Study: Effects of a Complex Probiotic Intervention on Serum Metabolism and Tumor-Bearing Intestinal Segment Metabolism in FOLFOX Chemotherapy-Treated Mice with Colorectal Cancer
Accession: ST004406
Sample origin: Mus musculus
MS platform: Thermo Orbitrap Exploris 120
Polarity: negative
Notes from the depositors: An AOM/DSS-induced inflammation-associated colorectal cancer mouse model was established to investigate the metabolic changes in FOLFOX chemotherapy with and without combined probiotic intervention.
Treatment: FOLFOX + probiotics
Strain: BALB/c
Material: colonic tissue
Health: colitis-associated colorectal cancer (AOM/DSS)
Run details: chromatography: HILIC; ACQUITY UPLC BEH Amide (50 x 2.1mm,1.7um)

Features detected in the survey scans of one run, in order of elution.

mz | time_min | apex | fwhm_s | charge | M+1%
251.103 | 2.21 | 9.3e5 | 4 | 1 | 16
127.001 | 2.21 | 7.7e5 | 17 | - | -
278.054 | 2.21 | 7.4e5 | 4 | - | -
548.157 | 2.21 | 4.6e5 | 3 | - | -
545.183 | 2.21 | 4.5e5 | 3 | - | -
142.975 | 2.21 | 2.8e5 | 11 | - | -
280.051 | 2.21 | 2.6e5 | 4 | - | -
464.177 | 2.21 | 2.6e5 | 3 | - | -
324.080 | 2.21 | 2.3e5 | 5 | - | -
521.138 | 2.21 | 2.2e5 | 3 | - | -
306.069 | 2.21 | 2.1e5 | 3 | - | -
340.054 | 2.21 | 1.8e5 | 5 | - | -
791.242 | 2.21 | 1.5e5 | 3 | - | -
406.083 | 2.21 | 1.4e5 | 4 | - | -
573.153 | 2.21 | 1.1e5 | 4 | - | -
204.029 | 2.22 | 8.8e5 | 4 | - | -
393.161 | 2.22 | 5.5e5 | 6 | - | -
330.166 | 2.22 | 4.0e5 | 6 | 1 | 17
255.046 | 2.22 | 2.2e5 | 35 | - | -
422.057 | 2.22 | 2.1e5 | 5 | - | -
113.035 | 2.22 | 2.1e5 | 13 | - | -
110.035 | 2.22 | 1.3e5 | 5 | - | -
461.206 | 2.22 | 1.1e5 | 3 | - | -
395.032 | 2.23 | 4.8e5 | 17 | 1 | 14
286.049 | 2.23 | 1.4e5 | 21 | - | -
167.013 | 2.24 | 2.2e5 | 3 | - | -
229.007 | 2.24 | 2.0e5 | 9 | - | -
272.033 | 2.25 | 2.6e5 | 17 | - | -
446.079 | 2.25 | 1.1e5 | 5 | - | -
789.611 | 2.26 | 1.7e5 | 16 | - | -
227.103 | 2.26 | 1.6e5 | 3 | - | -
394.161 | 2.27 | 4.3e5 | 4 | 1 | 20
457.156 | 2.27 | 1.4e5 | 3 | - | -
172.097 | 2.29 | 1.7e5 | 3 | - | -
98.021 | 2.29 | 1.7e5 | 5 | - | -
510.186 | 2.30 | 3.5e5 | 3 | - | -
190.071 | 2.30 | 1.8e5 | 4 | - | -
261.123 | 2.30 | 1.3e5 | 3 | - | -
162.939 | 2.31 | 4.5e5 | 35 | - | -
143.991 | 2.31 | 4.3e5 | 21 | - | -
447.190 | 2.31 | 2.4e5 | 3 | - | -
249.090 | 2.31 | 2.3e5 | 4 | - | -
159.965 | 2.31 | 1.2e5 | 20 | - | -
260.077 | 2.32 | 6.8e5 | 6 | 1 | 9
209.948 | 2.32 | 3.6e5 | 28 | - | -
572.297 | 2.32 | 2.5e5 | 3 | - | -
206.974 | 2.32 | 2.0e5 | 25 | - | -
225.926 | 2.32 | 1.3e5 | 31 | - | -
568.266 | 2.33 | 8.3e5 | 3 | 1 | 31
220.082 | 2.33 | 7.5e5 | 7 | 1 | 10
119.034 | 2.33 | 7.0e5 | 7 | - | -
134.047 | 2.33 | 6.6e5 | 19 | - | -
319.113 | 2.33 | 1.7e5 | 6 | - | -
570.281 | 2.33 | 1.3e5 | 3 | - | -
197.042 | 2.33 | 1.2e5 | 21 | - | -
544.266 | 2.34 | 6.8e5 | 3 | 1 | 27
351.139 | 2.34 | 6.0e5 | 3 | - | -
215.027 | 2.34 | 4.2e5 | 3 | - | -
231.134 | 2.34 | 3.7e5 | 3 | - | -
280.103 | 2.34 | 3.2e5 | 5 | - | -
251.103 | 2.34 | 2.7e5 | 4 | - | -
212.053 | 2.34 | 2.7e5 | 3 | - | -
288.039 | 2.34 | 2.0e5 | 3 | - | -
228.027 | 2.34 | 1.4e5 | 4 | - | -
100.040 | 2.34 | 1.3e5 | 8 | - | -
231.002 | 2.34 | 1.3e5 | 3 | - | -
291.014 | 2.34 | 1.2e5 | 3 | - | -
522.282 | 2.36 | 5.5e5 | 3 | 1 | 34
242.051 | 2.36 | 4.0e5 | 9 | - | -
704.264 | 2.36 | 2.4e5 | 2 | - | -
192.052 | 2.36 | 1.8e5 | 4 | - | -
212.023 | 2.36 | 1.8e5 | 3 | - | -
202.108 | 2.36 | 1.2e5 | 3 | - | -
222.097 | 2.37 | 1.0e6 | 4 | 1 | 11
236.078 | 2.37 | 8.8e5 | 4 | 1 | 11
258.074 | 2.37 | 4.0e5 | 4 | - | -
520.266 | 2.37 | 3.6e5 | 3 | - | -
299.073 | 2.37 | 2.2e5 | 4 | - | -
597.302 | 2.39 | 4.5e5 | 3 | - | -
188.082 | 2.40 | 1.2e6 | 5 | 1 | 11
595.287 | 2.41 | 9.5e5 | 3 | 1 | 30
225.054 | 2.41 | 3.4e5 | 7 | - | -
229.032 | 2.41 | 3.1e5 | 4 | - | -
251.014 | 2.41 | 2.8e5 | 4 | - | -
546.280 | 2.42 | 4.5e5 | 3 | 1 | 24
609.276 | 2.42 | 3.0e5 | 3 | - | -
562.253 | 2.42 | 2.8e5 | 3 | - | -
625.249 | 2.42 | 2.2e5 | 3 | - | -
267.993 | 2.42 | 1.6e5 | 5 | - | -
518.227 | 2.42 | 1.4e5 | 3 | - | -
269.248 | 2.42 | 1.3e5 | 50 | - | -
647.231 | 2.42 | 1.1e5 | 3 | - | -
140.010 | 2.42 | 1.1e5 | 7 | - | -
283.028 | 2.43 | 3.2e5 | 11 | 1 | 15
299.005 | 2.43 | 3.1e5 | 10 | - | -
99.006 | 2.43 | 2.2e5 | 17 | - | -
236.991 | 2.43 | 1.7e5 | 12 | - | -
219.977 | 2.44 | 6.0e5 | 13 | - | -
203.999 | 2.44 | 3.7e5 | 13 | - | -
222.951 | 2.44 | 2.6e5 | 21 | - | -
301.979 | 2.44 | 1.5e5 | 11 | - | -
286.002 | 2.44 | 1.5e5 | 11 | - | -
381.006 | 2.44 | 1.4e5 | 9 | - | -
359.013 | 2.44 | 1.3e5 | 6 | - | -
365.030 | 2.44 | 1.2e5 | 5 | - | -
496.266 | 2.45 | 3.3e5 | 3 | - | -
379.146 | 2.45 | 1.8e5 | 5 | - | -
173.092 | 2.45 | 1.2e5 | 3 | - | -
597.302 | 2.46 | 1.0e6 | 3 | - | -
681.321 | 2.46 | 4.2e5 | 3 | - | -
201.087 | 2.46 | 3.2e5 | 4 | - | -
217.064 | 2.46 | 2.1e5 | 3 | - | -
316.150 | 2.46 | 1.5e5 | 5 | - | -
280.060 | 2.46 | 1.4e5 | 3 | - | -
262.048 | 2.48 | 1.2e6 | 3 | 1 | 13
306.082 | 2.48 | 1.1e6 | 4 | 1 | 22
201.124 | 2.48 | 1.0e6 | 3 | - | -
322.060 | 2.48 | 9.8e5 | 4 | 1 | 13
256.235 | 2.48 | 9.2e5 | 52 | 1 | 11
249.048 | 2.48 | 9.1e5 | 4 | 1 | 13
351.131 | 2.48 | 8.1e5 | 3 | 1 | 18
367.105 | 2.48 | 7.1e5 | 3 | - | -
75.008 | 2.48 | 5.6e5 | 16 | - | -
411.140 | 2.48 | 5.5e5 | 3 | - | -
204.063 | 2.48 | 3.7e5 | 3 | - | -
265.022 | 2.48 | 3.5e5 | 4 | - | -
309.057 | 2.48 | 3.3e5 | 4 | - | -
349.099 | 2.48 | 3.1e5 | 23 | - | -
427.117 | 2.48 | 3.0e5 | 3 | - | -
404.061 | 2.48 | 2.9e5 | 5 | - | -
388.085 | 2.48 | 2.8e5 | 5 | 1 | 24
325.034 | 2.48 | 2.6e5 | 3 | - | -
281.113 | 2.48 | 2.6e5 | 3 | - | -
243.097 | 2.48 | 2.4e5 | 8 | - | -
165.068 | 2.48 | 1.9e5 | 4 | - | -
407.035 | 2.48 | 1.5e5 | 3 | - | -
344.050 | 2.48 | 1.4e5 | 3 | - | -
300.038 | 2.48 | 1.3e5 | 7 | - | -
150.015 | 2.48 | 1.2e5 | 13 | - | -
391.060 | 2.48 | 1.2e5 | 3 | - | -
420.036 | 2.48 | 1.1e5 | 3 | - | -
286.066 | 2.48 | 1.1e5 | 3 | - | -
222.030 | 2.48 | 1.1e5 | 3 | - | -
469.144 | 2.49 | 4.5e5 | 2 | - | -
485.117 | 2.49 | 2.4e5 | 3 | - | -
146.045 | 2.49 | 2.1e5 | 4 | - | -
256.019 | 2.49 | 2.1e5 | 37 | - | -
328.077 | 2.49 | 2.0e5 | 3 | - | -
446.090 | 2.49 | 1.9e5 | 3 | - | -
254.220 | 2.49 | 1.8e5 | 55 | - | -
356.170 | 2.49 | 1.5e5 | 35 | - | -
417.321 | 2.49 | 1.2e5 | 66 | - | -
345.079 | 2.50 | 1.4e6 | 4 | 1 | 11
364.086 | 2.50 | 9.0e5 | 3 | - | -
367.060 | 2.50 | 7.0e5 | 3 | - | -
380.060 | 2.50 | 6.0e5 | 3 | - | -
628.170 | 2.50 | 5.5e5 | 3 | - | -
383.034 | 2.50 | 4.3e5 | 3 | - | -
601.150 | 2.50 | 2.3e5 | 3 | - | -
462.063 | 2.50 | 2.0e5 | 3 | - | -
318.060 | 2.50 | 1.5e5 | 3 | - | -
245.038 | 2.50 | 1.3e5 | 3 | - | -
436.086 | 2.51 | 4.2e5 | 3 | - | -
267.025 | 2.51 | 3.9e5 | 7 | - | -
172.061 | 2.51 | 1.9e5 | 14 | - | -
216.087 | 2.51 | 1.3e5 | 3 | - | -
221.154 | 2.51 | 1.2e5 | 15 | - | -
103.040 | 2.52 | 1.4e6 | 4 | - | -
217.119 | 2.52 | 1.2e6 | 9 | - | -
187.108 | 2.52 | 9.6e5 | 4 | - | -
599.498 | 2.52 | 7.9e5 | 7 | 1 | 38
272.061 | 2.52 | 7.8e5 | 9 | - | -
273.065 | 2.52 | 7.5e5 | 6 | - | -
336.061 | 2.52 | 7.1e5 | 5 | - | -
305.055 | 2.52 | 6.0e5 | 7 | - | -
289.103 | 2.52 | 5.4e5 | 3 | - | -
124.983 | 2.52 | 4.8e5 | 6 | - | -
368.050 | 2.52 | 4.2e5 | 5 | - | -
195.044 | 2.52 | 4.0e5 | 3 | - | -
317.147 | 2.52 | 3.9e5 | 3 | - | -
292.129 | 2.52 | 3.9e5 | 2 | - | -
206.045 | 2.52 | 3.7e5 | 7 | - | -
321.050 | 2.52 | 3.7e5 | 7 | - | -
261.054 | 2.52 | 3.3e5 | 7 | - | -
251.073 | 2.52 | 3.2e5 | 5 | - | -
333.121 | 2.52 | 3.1e5 | 3 | - | -
377.155 | 2.52 | 2.9e5 | 3 | - | -
155.046 | 2.52 | 2.6e5 | 9 | - | -
215.064 | 2.52 | 2.3e5 | 5 | - | -
213.051 | 2.52 | 2.2e5 | 6 | - | -
352.098 | 2.52 | 2.2e5 | 3 | - | -
345.021 | 2.52 | 2.2e5 | 3 | - | -
443.114 | 2.52 | 2.1e5 | 6 | - | -
294.178 | 2.52 | 2.1e5 | 9 | - | -
393.134 | 2.52 | 1.9e5 | 3 | - | -
125.900 | 2.52 | 1.9e5 | 46 | - | -
85.029 | 2.52 | 1.8e5 | 11 | - | -
170.079 | 2.52 | 1.8e5 | 3 | - | -
226.074 | 2.52 | 1.8e5 | 3 | - | -
275.072 | 2.52 | 1.7e5 | 5 | - | -
